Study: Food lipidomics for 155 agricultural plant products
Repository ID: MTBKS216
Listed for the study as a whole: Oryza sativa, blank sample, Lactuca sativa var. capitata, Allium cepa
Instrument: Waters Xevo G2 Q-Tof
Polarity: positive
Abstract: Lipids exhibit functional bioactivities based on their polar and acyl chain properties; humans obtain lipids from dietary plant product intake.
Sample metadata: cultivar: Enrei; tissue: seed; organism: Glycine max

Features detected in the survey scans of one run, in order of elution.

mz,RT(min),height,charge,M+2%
195.1405,14.33,8.7e2,-,-
225.1463,14.33,7.4e2,-,-
274.1614,14.33,6.4e2,-,-
171.1003,14.33,9.9e2,-,-
223.1373,14.33,8.1e2,-,-
139.0752,14.33,6.8e2,-,-
115.0783,14.33,6.3e2,-,-
209.1107,14.33,6.2e2,-,-
255.1574,14.33,9.9e2,-,-
167.1050,14.33,8.3e2,-,-
253.1418,14.34,1.3e3,-,-
195.1303,14.34,1.1e3,-,-
253.1795,14.34,7.5e2,-,-
193.1238,14.34,6.4e2,-,-
109.1014,14.34,6.1e2,-,-
260.1492,14.35,1.5e3,-,-
213.1144,14.35,1.1e3,-,-
227.2008,14.35,1.1e3,-,-
213.1509,14.35,9.1e2,-,-
101.0607,14.35,7.1e2,-,-
181.1250,14.35,6.2e2,-,-
193.1432,14.35,6.0e2,-,-
179.1088,14.35,9.6e2,-,-
137.0961,14.35,8.4e2,-,-
165.0962,14.35,6.6e2,-,-
191.1124,14.35,6.5e2,-,-
251.1784,14.36,6.2e2,-,-
215.1271,14.36,1.2e3,-,-
267.1165,14.36,8.8e2,-,-
237.1479,14.36,7.5e2,-,-
391.2828,14.36,6.9e2,-,-
225.1516,14.36,6.4e2,-,-
255.1152,14.36,5.8e2,-,-
271.1542,14.37,8.4e2,-,-
246.1734,14.37,1.1e3,-,-
139.1138,14.37,7.0e2,-,-
212.1377,14.37,5.8e2,-,-
267.1606,14.38,1.3e3,-,-
245.1393,14.38,8.7e2,-,-
244.1571,14.38,7.9e2,-,-
151.0983,14.38,7.1e2,-,-
290.1555,14.38,6.3e2,-,-
199.1030,14.38,5.6e2,-,-
243.1289,14.38,5.5e2,-,-
288.1799,14.38,1.1e3,-,-
165.0906,14.38,8.7e2,-,-
262.1657,14.38,6.4e2,-,-
155.0731,14.39,1.2e3,-,-
225.1161,14.39,1.1e3,-,-
392.2891,14.39,7.3e2,-,-
229.1093,14.39,6.7e2,-,-
304.1680,14.39,7.8e2,-,-
195.1015,14.39,7.0e2,-,-
269.2544,14.39,6.5e2,-,-
169.1173,14.40,9.4e2,-,-
244.1540,14.40,7.3e2,-,-
185.0789,14.40,6.9e2,-,-
193.1519,14.40,6.3e2,-,-
229.1439,14.40,1.4e3,-,-
267.1509,14.41,9.7e2,-,-
223.1241,14.41,9.2e2,-,-
272.1567,14.41,7.6e2,-,-
285.1698,14.41,7.0e2,-,-
165.0936,14.41,6.2e2,-,-
234.1341,14.41,5.6e2,-,-
149.0254,14.41,1.0e3,-,-
269.1413,14.41,7.6e2,-,-
255.1599,14.42,1.2e3,-,-
190.9603,14.42,1.5e3,-,-
102.0925,14.42,6.1e2,-,-
197.1555,14.42,5.7e2,-,-
213.1104,14.42,1.1e3,-,-
318.1908,14.42,7.4e2,-,-
139.0427,14.43,1.1e3,-,-
251.1833,14.43,8.5e2,-,-
139.0746,14.43,1.0e3,-,-
139.0527,14.43,8.7e2,-,-
225.1817,14.44,7.8e2,-,-
229.1124,14.44,8.0e2,-,-
269.1762,14.44,6.9e2,-,-
257.2064,14.44,5.7e2,-,-
223.1380,14.44,5.5e2,-,-
228.1975,14.45,1.3e3,-,-
225.1133,14.45,1.1e3,-,-
245.1359,14.45,7.6e2,-,-
121.1211,14.45,6.7e2,-,-
195.1369,14.45,8.7e2,-,-
303.1861,14.45,8.4e2,-,-
139.1103,14.45,7.4e2,-,-
213.1468,14.46,1.1e3,-,-
193.1221,14.46,1.1e3,-,-
197.1154,14.46,8.2e2,-,-
179.1156,14.47,7.5e2,-,-
243.1196,14.47,6.1e2,-,-
